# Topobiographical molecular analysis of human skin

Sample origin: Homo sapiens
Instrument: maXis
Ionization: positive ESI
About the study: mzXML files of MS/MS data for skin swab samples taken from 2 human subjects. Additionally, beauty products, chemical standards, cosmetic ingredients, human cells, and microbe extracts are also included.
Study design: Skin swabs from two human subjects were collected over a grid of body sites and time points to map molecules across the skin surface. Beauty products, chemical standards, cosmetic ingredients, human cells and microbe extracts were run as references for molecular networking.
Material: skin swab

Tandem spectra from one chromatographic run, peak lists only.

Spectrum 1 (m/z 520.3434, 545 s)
top, >70%: 383.253; 477.310
high, 30-70%: 145.122; 177.091; 178.093; 243.095; 478.306
mid, 10-30%: 98.986; 105.033; 106.038; 124.998; 149.130; 171.138; 177.022; 178.020; 187.040; 215.026; 225.109; 227.135; 239.134; 251.049; 252.038; 263.178; 282.960; 283.177; 295.216; 361.152; 363.174; 364.162; 365.142; 369.242; 378.209; 384.256; 399.808; 436.748; 479.319

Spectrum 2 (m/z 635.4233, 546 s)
top, >70%: 173.152
high, 30-70%: 115.110; 231.194; 243.176; 301.213; 301.719; 626.974; 633.422
mid, 10-30%: 116.112; 141.113; 174.153; 175.014; 175.131; 214.153; 233.174; 235.182; 239.161; 241.199; 270.727; 283.257; 289.240; 291.222; 299.232; 310.217; 347.279; 356.771; 365.136; 366.283; 405.317; 480.399; 627.486; 629.458; 629.965

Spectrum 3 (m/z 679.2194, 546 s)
top, >70%: 365.133
high, 30-70%: 337.104
mid, 10-30%: 366.138
low, <10%: 139.147; 141.111; 149.062; 175.007; 177.085; 201.121; 261.105; 283.265; 320.147; 337.153; 338.106; 345.185; 363.182; 405.322; 439.974; 463.445; 475.335; 506.344; 509.008; 607.396; 608.408; 617.314; 622.437; 663.446; 664.454; 675.476; 677.422

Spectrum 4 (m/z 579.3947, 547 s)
top, >70%: 577.361
high, 30-70%: 537.430
mid, 10-30%: 98.982; 105.031; 108.079; 113.069; 117.089; 135.119; 179.070; 185.152; 195.108; 207.080; 243.096; 262.199; 267.157; 283.257; 295.179; 338.110; 339.320; 341.326; 538.437; 560.462; 576.382; 576.447
low, <10%: 177.088; 338.825; 342.326; 383.257; 397.270; 441.301; 493.329; 577.515

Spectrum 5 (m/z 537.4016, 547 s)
top, >70%: 243.096; 383.254
high, 30-70%: 145.121; 397.266
mid, 10-30%: 117.089; 129.990; 146.121; 174.095; 175.008; 177.092; 190.169; 213.120; 249.140; 365.127; 384.255; 493.335; 535.307; 535.389
low, <10%: 105.031; 141.160; 171.003; 244.099; 296.293; 329.307; 338.154; 355.068; 357.064; 385.254; 398.268; 469.340; 493.423

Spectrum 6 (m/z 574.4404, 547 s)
top, >70%: 339.323
mid, 10-30%: 105.036; 201.111; 273.168; 340.324; 341.331; 365.126; 539.430
low, <10%: 101.059; 111.040; 141.109; 167.102; 217.077; 265.253; 274.170; 275.185; 286.280; 317.891; 337.101; 339.405; 341.254; 342.320; 357.332; 383.379; 401.224; 429.305; 435.336; 491.324; 503.323; 503.368; 537.987; 540.428; 541.539; 542.353; 557.440; 559.452

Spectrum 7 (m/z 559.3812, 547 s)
top, >70%: 339.322
high, 30-70%: 111.042; 141.110; 178.093; 201.111; 265.075; 340.324; 557.422
mid, 10-30%: 96.089; 101.061; 105.030; 112.085; 120.961; 123.038; 177.088; 178.947; 185.114; 186.119; 205.196; 209.117; 227.125; 260.245; 262.244; 266.087; 273.170; 316.174; 365.133; 375.248; 420.254; 427.359; 485.061; 491.319; 517.449; 539.385; 539.437; 557.468

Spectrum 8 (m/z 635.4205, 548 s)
top, >70%: 173.150
high, 30-70%: 175.129; 185.133; 214.151; 231.194; 233.172; 269.722
mid, 10-30%: 115.109; 116.116; 117.089; 174.153; 232.181; 251.183; 255.161; 272.702; 283.257; 289.235; 298.734; 301.211; 330.236; 330.739; 347.273; 365.134; 366.297; 371.230; 405.321; 463.362; 480.393; 626.980; 629.453; 629.956; 633.429

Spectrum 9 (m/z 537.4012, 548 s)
top, >70%: 243.098
high, 30-70%: 145.122; 383.254; 397.268; 398.273
mid, 10-30%: 97.063; 98.982; 123.082; 124.997; 146.123; 147.109; 154.887; 177.088; 178.091; 221.153; 231.130; 239.164; 240.160; 277.217; 283.231; 309.297; 365.125; 366.138; 384.258; 449.378; 493.329; 494.337; 509.394; 535.391
low, <10%: 105.032; 139.074; 163.110; 187.041; 243.000; 283.164; 469.387

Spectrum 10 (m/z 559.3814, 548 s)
top, >70%: 185.111; 265.080
high, 30-70%: 117.072; 339.324; 405.238; 491.320; 544.490; 556.405; 557.411
mid, 10-30%: 137.093; 149.105; 173.134; 175.017; 178.093; 186.114; 191.009; 191.110; 209.112; 228.135; 239.197; 247.061; 251.052; 266.081; 308.846; 309.685; 340.318; 365.126; 409.374; 521.420; 522.410; 539.420; 540.426; 540.475; 546.775; 557.475; 557.539

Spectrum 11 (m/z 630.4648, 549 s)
top, >70%: 341.266
high, 30-70%: 613.467
mid, 10-30%: 111.042; 173.150; 215.125; 255.193; 342.271; 487.325; 614.468
low, <10%: 117.090; 129.052; 197.111; 214.155; 231.193; 233.175; 257.065; 269.207; 274.213; 283.255; 327.251; 329.158; 337.107; 343.170; 343.273; 356.779; 359.276; 365.133; 437.288; 451.296; 469.311; 470.318; 473.308; 474.314; 615.473; 628.400; 628.473

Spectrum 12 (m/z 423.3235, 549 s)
top, >70%: 337.103
high, 30-70%: 171.089; 171.133; 195.119; 218.924; 277.187; 365.135; 407.326; 421.102; 421.223; 421.331
mid, 10-30%: 154.124; 233.223; 239.147; 251.046; 338.102; 366.137; 377.315; 378.316; 379.287

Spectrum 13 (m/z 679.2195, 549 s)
top, >70%: 365.134
high, 30-70%: 337.104
mid, 10-30%: 338.108; 366.137
low, <10%: 173.153; 279.133; 279.200; 283.258; 284.262; 339.105; 367.137; 465.323

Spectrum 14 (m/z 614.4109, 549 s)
top, >70%: 255.193; 327.250; 341.267
high, 30-70%: 101.058; 111.041; 129.053; 177.087; 201.111; 329.156; 455.299; 473.305; 599.450
mid, 10-30%: 105.032; 137.063; 141.117; 178.091; 188.102; 195.089; 203.131; 215.127; 256.193; 276.123; 291.949; 328.253; 342.270; 345.259; 356.162; 377.188; 401.215; 401.272; 437.283; 474.307; 595.455; 600.456; 612.338
low, <10%: 422.825

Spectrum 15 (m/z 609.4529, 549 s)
top, >70%: 141.111; 294.132; 350.194
high, 30-70%: 150.090; 202.119; 276.121
mid, 10-30%: 98.070; 121.061; 142.110; 175.011; 177.089; 184.895; 203.127; 204.137; 273.166; 277.129; 295.136; 312.153; 341.264; 351.196; 377.192; 397.383; 401.214; 406.256; 462.313; 473.270; 521.220; 539.396; 541.361; 577.463; 607.379; 607.424
low, <10%: 112.084; 135.083; 147.116; 592.456

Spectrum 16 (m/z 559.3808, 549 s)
top, >70%: 265.079; 557.337
high, 30-70%: 145.103; 185.114; 243.943; 254.127; 523.420; 539.408
mid, 10-30%: 177.088; 184.922; 186.111; 209.148; 214.161; 245.143; 261.141; 299.182; 365.134; 366.142; 405.233; 433.373; 522.416; 540.425; 556.431; 557.422; 557.877

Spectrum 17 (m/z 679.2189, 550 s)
top, >70%: 365.134
high, 30-70%: 337.103
mid, 10-30%: 366.137
low, <10%: 177.089; 283.258; 284.266; 321.242; 338.109; 339.102; 367.139; 383.147; 465.334; 676.615

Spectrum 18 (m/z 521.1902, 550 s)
top, >70%: 363.170
high, 30-70%: 177.091; 251.045
mid, 10-30%: 105.031; 215.026; 233.039; 252.049; 298.357; 321.116; 335.990; 364.172; 366.062; 377.182; 381.179; 383.258; 439.266; 449.391; 477.308; 487.328; 503.331; 519.400
low, <10%: 145.122; 153.069; 178.094; 283.264; 337.252; 365.123; 378.194; 479.381; 504.339; 514.144

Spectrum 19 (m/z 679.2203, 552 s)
top, >70%: 365.135
high, 30-70%: 337.101
mid, 10-30%: 338.107; 366.137
low, <10%: 175.130; 251.124; 279.128; 283.267; 323.238; 335.288; 336.296; 367.139; 383.135; 391.255; 496.376; 521.392; 676.617; 677.618

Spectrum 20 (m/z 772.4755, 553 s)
top, >70%: 377.193
high, 30-70%: 177.088; 378.194; 755.484; 756.485
mid, 10-30%: 105.031; 175.013; 178.094; 337.104; 417.181; 561.386; 615.319
low, <10%: 101.056; 111.044; 112.046; 123.040; 135.001; 139.034; 175.143; 183.097; 201.107; 228.123; 239.135; 250.259; 255.156; 289.167; 298.735; 364.974; 365.132; 375.271; 380.213; 497.144; 616.109; 757.487; 769.597; 770.601

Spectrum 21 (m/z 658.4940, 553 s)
top, >70%: 341.266; 365.132; 656.499
high, 30-70%: 111.082; 115.111; 128.056; 177.098; 201.141; 227.121; 227.199; 227.940; 232.898; 233.186; 270.871; 273.167; 315.181; 325.163; 342.273; 355.274; 374.189; 382.239; 398.297; 400.866; 407.373; 469.305; 515.375; 554.496; 612.389; 613.459; 615.461; 621.460
mid, 10-30%: 142.089; 227.157; 231.193; 234.043; 341.151

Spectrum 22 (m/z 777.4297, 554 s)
top, >70%: 177.088; 417.186
high, 30-70%: 175.011; 377.192; 378.199; 399.175; 497.151; 757.489
mid, 10-30%: 105.031; 123.043; 178.095; 205.078; 295.151; 327.117; 333.183; 367.219; 375.116; 379.201; 400.183; 418.189; 498.157; 542.900; 637.320; 756.484; 759.499; 775.579
low, <10%: 101.057; 121.061; 193.022; 269.717; 270.220; 297.245; 330.252; 419.190; 567.412; 637.447

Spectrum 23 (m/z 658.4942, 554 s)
top, >70%: 309.273; 656.478
high, 30-70%: 107.963; 110.057; 111.044; 121.096; 160.112; 173.982; 175.138; 176.110; 185.114; 233.179; 235.164; 241.199; 243.164; 251.043; 298.740; 335.287; 341.266; 342.266; 349.274; 352.171; 365.135; 401.235; 411.366; 412.363; 437.380; 444.343; 521.209; 554.454; 613.471; 626.492; 654.038; 654.491; 655.514
mid, 10-30%: 255.191

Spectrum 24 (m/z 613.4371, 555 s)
top, >70%: 341.266
high, 30-70%: 129.051
mid, 10-30%: 177.087; 178.090; 215.125; 255.191; 273.166; 342.269; 343.173; 487.318
low, <10%: 101.058; 105.030; 111.044; 128.983; 145.119; 147.067; 173.110; 175.128; 216.182; 227.196; 234.177; 251.128; 272.172; 273.202; 309.276; 311.294; 327.250; 337.100; 338.099; 343.268; 359.280; 377.194; 391.267; 401.209; 403.218; 595.307

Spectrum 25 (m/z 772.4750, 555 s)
top, >70%: 377.194
high, 30-70%: 177.090; 378.194; 755.483; 756.489
mid, 10-30%: 105.032; 757.482
low, <10%: 106.032; 111.042; 121.103; 122.080; 129.053; 171.041; 175.006; 178.092; 201.113; 226.950; 255.158; 289.143; 327.113; 337.104; 359.944; 365.788; 379.201; 395.380; 399.173; 417.188; 435.320; 451.355; 521.210; 561.387; 633.445; 634.455; 635.441; 637.311; 770.586

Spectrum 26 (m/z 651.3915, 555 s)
top, >70%: 337.102
high, 30-70%: 338.104
mid, 10-30%: 339.117; 379.240
low, <10%: 109.061; 111.075; 123.077; 127.077; 133.102; 139.076; 140.079; 165.086; 173.142; 174.142; 222.106; 233.120; 262.179; 279.147; 283.073; 291.260; 297.168; 299.206; 299.257; 313.201; 323.295; 327.268; 343.226; 356.771; 362.239; 365.138; 392.231; 396.369; 411.372; 581.838; 639.426; 648.480

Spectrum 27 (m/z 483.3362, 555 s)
top, >70%: 175.014
mid, 10-30%: 176.016; 177.089
low, <10%: 112.088; 130.055; 141.112; 143.100; 183.212; 193.030; 227.196; 239.150; 242.102; 255.199; 259.915; 270.861; 283.165; 315.171; 322.105; 327.332; 343.192; 401.181; 417.180; 436.366; 463.321; 469.345; 470.340; 481.277; 481.393

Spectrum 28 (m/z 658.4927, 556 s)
top, >70%: 341.268; 613.465
high, 30-70%: 112.086; 193.089; 244.163; 270.213; 289.228; 297.256; 307.262; 309.275; 310.280; 311.290; 359.262; 366.149; 401.227; 407.293; 411.369; 525.380; 621.481; 647.481; 656.489
mid, 10-30%: 105.031; 132.983; 141.113; 175.117; 193.161; 194.170; 200.229; 200.859; 255.197; 272.192; 280.227; 288.120; 415.256; 488.830; 545.247

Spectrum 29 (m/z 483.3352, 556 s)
top, >70%: 175.013
mid, 10-30%: 141.113; 176.018; 193.027
low, <10%: 113.086; 116.998; 142.051; 142.113; 148.153; 177.014; 177.089; 181.119; 211.097; 222.111; 239.142; 249.150; 283.176; 285.275; 315.164; 316.171; 329.185; 341.268; 343.194; 357.276; 384.353; 401.129; 435.382; 467.391; 469.347; 481.257; 481.395; 483.329

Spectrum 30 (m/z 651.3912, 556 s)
top, >70%: 337.103
mid, 10-30%: 338.105; 647.481; 648.486
low, <10%: 117.091; 125.095; 151.093; 173.152; 262.253; 265.263; 267.154; 311.918; 325.275; 333.287; 335.166; 339.101; 339.179; 340.129; 365.126; 371.246; 379.251; 411.357; 412.356; 592.359; 603.394; 605.942; 606.485; 630.060; 632.542; 648.402; 649.464
